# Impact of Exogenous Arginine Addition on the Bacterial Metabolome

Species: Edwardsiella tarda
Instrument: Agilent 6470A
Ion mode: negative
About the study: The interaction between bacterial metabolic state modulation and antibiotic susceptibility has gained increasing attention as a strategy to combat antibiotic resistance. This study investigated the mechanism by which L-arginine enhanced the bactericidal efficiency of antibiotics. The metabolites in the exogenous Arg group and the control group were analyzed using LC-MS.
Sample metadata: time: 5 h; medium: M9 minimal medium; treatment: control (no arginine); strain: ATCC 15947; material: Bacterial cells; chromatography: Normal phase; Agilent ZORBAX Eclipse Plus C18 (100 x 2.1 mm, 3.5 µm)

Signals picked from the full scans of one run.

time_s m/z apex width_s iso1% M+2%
317 832.0782 2.1e6 6 28 11
317 249.0377 1.4e6 4 - -
317 826.3366 1.3e6 4 40 -
317 659.3015 1.1e6 5 35 -
317 850.0894 9.9e5 6 27 -
317 710.8833 8.5e5 4 94 -
317 270.0595 8.4e5 5 - -
317 222.0766 3.6e6 4 - -
317 266.1032 1.9e6 9 - -
317 271.0698 1.5e6 4 - -
317 167.0314 1.2e6 4 - -
317 642.3584 1.0e6 4 - -
317 280.0823 9.1e5 4 - -
317 598.1609 8.5e5 6 57 -
318 203.0819 2.8e6 4 - -
318 413.5833 2.7e6 7 42 -
318 780.3420 1.1e6 5 41 -
318 240.0872 8.4e5 4 - -
318 378.1668 7.9e5 4 - -
318 342.1194 6.9e5 11 - -
319 617.3305 4.8e6 4 34 -
319 487.1149 4.6e6 4 17 -
319 757.3862 3.7e6 4 37 -
319 398.9443 2.1e6 2 - -
319 176.9970 2.1e6 26 - -
319 861.0315 1.8e6 15 38 -
319 572.5689 1.5e6 4 36 -
319 1026.4422 9.6e5 5 59 -
319 537.2358 9.3e5 4 - -
319 751.5739 9.2e5 5 46 -
319 497.1078 9.0e5 7 - -
319 487.2394 8.6e5 4 - -
319 639.3128 8.1e5 4 - -
319 679.3118 7.9e5 4 - -
319 371.0999 7.7e5 3 - -
319 580.2262 7.7e5 4 - -
319 1083.4659 7.1e5 5 54 -
319 687.3687 4.8e6 4 34 -
319 693.3105 3.5e6 4 35 -
319 143.0337 1.8e6 6 - -
319 687.2960 1.7e6 4 36 -
319 403.1615 1.6e6 4 31 -
319 682.3059 1.3e6 4 35 -
319 453.0816 1.2e6 8 - -
319 825.4504 1.1e6 4 - -
319 925.3959 1.0e6 4 48 -
319 769.3159 9.8e5 4 - -
319 700.3636 8.6e5 4 - -
319 692.3416 8.4e5 4 73 -
320 455.0970 4.4e6 6 21 -
320 499.0244 2.9e6 5 25 -
320 457.0573 2.5e6 5 20 38
320 421.2356 1.8e6 19 23 -
320 525.3396 1.8e6 4 25 -
320 535.0746 1.7e6 5 - -
320 249.0189 1.5e6 22 - -
320 356.0804 1.4e6 4 - -
320 447.0567 1.2e6 5 - -
320 489.0678 1.1e6 5 - -
320 723.2958 1.0e6 4 - -
320 217.0125 9.0e5 26 - -
320 630.0641 8.3e5 4 - -
320 204.9922 8.2e5 19 - -
320 427.2564 7.3e5 5 - -
320 435.2511 5.2e6 21 23 -
320 821.1896 3.1e6 4 43 -
320 498.0156 3.0e6 5 - -
320 452.0099 2.8e6 5 19 -
320 650.3158 2.8e6 4 31 -
320 379.0702 2.5e6 5 - -
320 544.0217 2.3e6 5 21 -
320 774.3640 1.7e6 4 40 -
320 422.1928 1.4e6 7 - -
320 134.8934 1.2e6 33 - -
320 684.3421 1.2e6 5 74 -
320 529.0567 1.1e6 4 - -
320 222.9829 1.0e6 19 - -
320 557.0563 1.0e6 5 - -
320 519.9986 1.0e6 5 - -
320 100.0254 1.0e6 5 - -
320 306.0748 8.3e5 5 - -
320 560.2102 7.1e5 3 - -
320 643.3422 7.1e5 4 - -
321 609.2520 4.2e6 4 37 -
321 629.3509 9.6e5 3 - -
321 122.0598 9.1e5 4 - -
321 298.1770 7.2e5 4 - -
321 899.4662 6.9e5 3 - -
322 408.1768 2.3e6 6 22 -
322 401.4959 2.1e6 5 - -
322 396.7247 2.0e6 5 - -
322 721.2777 1.1e6 4 - -
322 1017.5378 8.5e5 4 108 -
322 471.1476 7.3e5 3 - -
322 609.2237 7.2e5 4 82 -
322 586.3203 7.0e5 3 - -
322 624.4091 3.6e6 4 37 -
322 483.6190 1.8e6 5 33 -
322 691.2689 1.5e6 4 - -
322 235.0033 1.3e6 32 - -
322 461.2398 1.2e6 5 - -
322 425.1425 1.1e6 5 - -
322 531.2604 9.9e5 2 - -
322 364.1514 8.1e5 4 - -
322 1048.0569 7.6e5 4 - -
323 138.0549 5.0e6 4 - -
323 134.0460 3.6e6 5 - -
323 624.3365 3.0e6 4 38 -
323 770.3336 2.3e6 4 38 -
323 390.2034 1.7e6 4 - -
323 182.0450 1.6e6 4 - -
323 229.1552 1.6e6 4 - -
323 311.0888 1.2e6 5 - -
323 284.1137 9.1e5 4 - -
323 608.2573 7.5e5 4 - -
323 337.1036 6.9e5 4 - -
323 495.6245 3.3e6 5 45 -
323 118.9913 1.9e6 15 - -
323 544.2621 1.5e6 4 28 -
323 117.0544 1.0e6 5 - -
323 145.0069 8.8e5 16 - -
323 166.9951 7.8e5 11 - -
323 120.9895 7.7e5 37 - -
323 320.0803 7.2e5 8 - -
324 207.9305 3.4e6 45 - -
324 302.9838 2.2e6 5 26 -
324 678.3471 1.9e6 4 30 -
324 277.1226 1.9e6 4 - -
324 671.3258 1.4e6 4 36 -
324 371.2295 1.3e6 4 - -
324 257.0929 1.0e6 4 - -
324 297.0989 9.5e5 5 - -
324 406.1974 8.9e5 4 - -
324 1012.0378 8.5e5 4 127 -
324 613.3566 7.8e5 4 - -
324 199.0018 7.5e5 33 - -
325 209.0034 4.1e6 24 - -
325 162.9814 3.2e6 18 - -
325 381.0890 2.1e6 4 - -
325 512.2721 1.5e6 5 - -
325 488.1882 1.2e6 4 - -
325 314.2085 1.2e6 5 - -
325 571.3092 1.1e6 5 - -
325 136.0392 1.1e6 7 - -
325 350.1352 7.6e5 4 - -
325 138.0185 7.5e5 4 - -
325 573.2682 7.2e5 4 - -
325 421.1364 2.8e6 4 22 -
325 390.1683 8.4e5 7 - -
325 258.1345 7.3e5 5 - -
325 411.1076 7.0e5 4 - -
326 255.0886 4.6e6 5 14 -
326 375.1308 3.5e6 4 18 -
326 628.2590 2.6e6 4 28 -
326 552.2288 2.5e6 4 28 -
326 172.0970 1.9e6 4 - -
326 363.1197 1.6e6 4 - -
326 179.0342 1.6e6 5 - -
326 302.1508 1.2e6 4 - -
326 598.2846 1.0e6 5 - -
326 583.3099 4.3e6 4 25 -
326 592.2627 3.8e6 4 30 -
326 521.1052 3.8e6 5 23 -
326 163.0391 3.5e6 7 11 -
326 263.1400 3.0e6 4 14 -
326 518.2618 2.8e6 4 29 -
326 484.2776 2.5e6 5 20 -
326 380.1803 2.2e6 4 - -
326 385.2455 1.6e6 4 - -
326 251.0558 1.5e6 6 - -
326 502.2878 1.4e6 4 - -
326 257.0679 1.4e6 4 - -
326 401.2401 1.3e6 10 - -
326 501.2678 1.2e6 5 - -
326 386.1582 9.8e5 7 - -
326 813.4018 8.8e5 4 74 -
326 492.2829 7.5e5 4 - -
326 788.3816 7.0e5 4 - -
326 362.1724 7.0e5 4 - -
327 151.0390 3.1e6 4 - -
327 556.2984 2.8e6 4 31 -
327 428.2510 2.7e6 6 22 -
327 170.0814 2.7e6 4 - -
327 806.9125 2.4e6 4 84 -
327 373.1152 2.4e6 4 - -
327 283.0835 2.4e6 5 15 -
327 419.1207 1.6e6 4 - -
327 241.0727 1.4e6 7 - -
327 458.2621 1.3e6 5 - -
327 343.1984 1.2e6 5 - -
327 812.3817 1.1e6 4 - -
327 394.1960 9.2e5 5 - -
327 240.9738 8.4e5 13 - -
327 226.0716 6.9e5 4 - -
328 215.0821 5.2e6 4 14 -
328 756.3914 1.7e6 5 42 -
328 544.2993 1.5e6 4 - -
328 687.3331 1.4e6 5 33 -
328 392.1826 1.3e6 6 - -
328 492.2098 1.2e6 4 - -
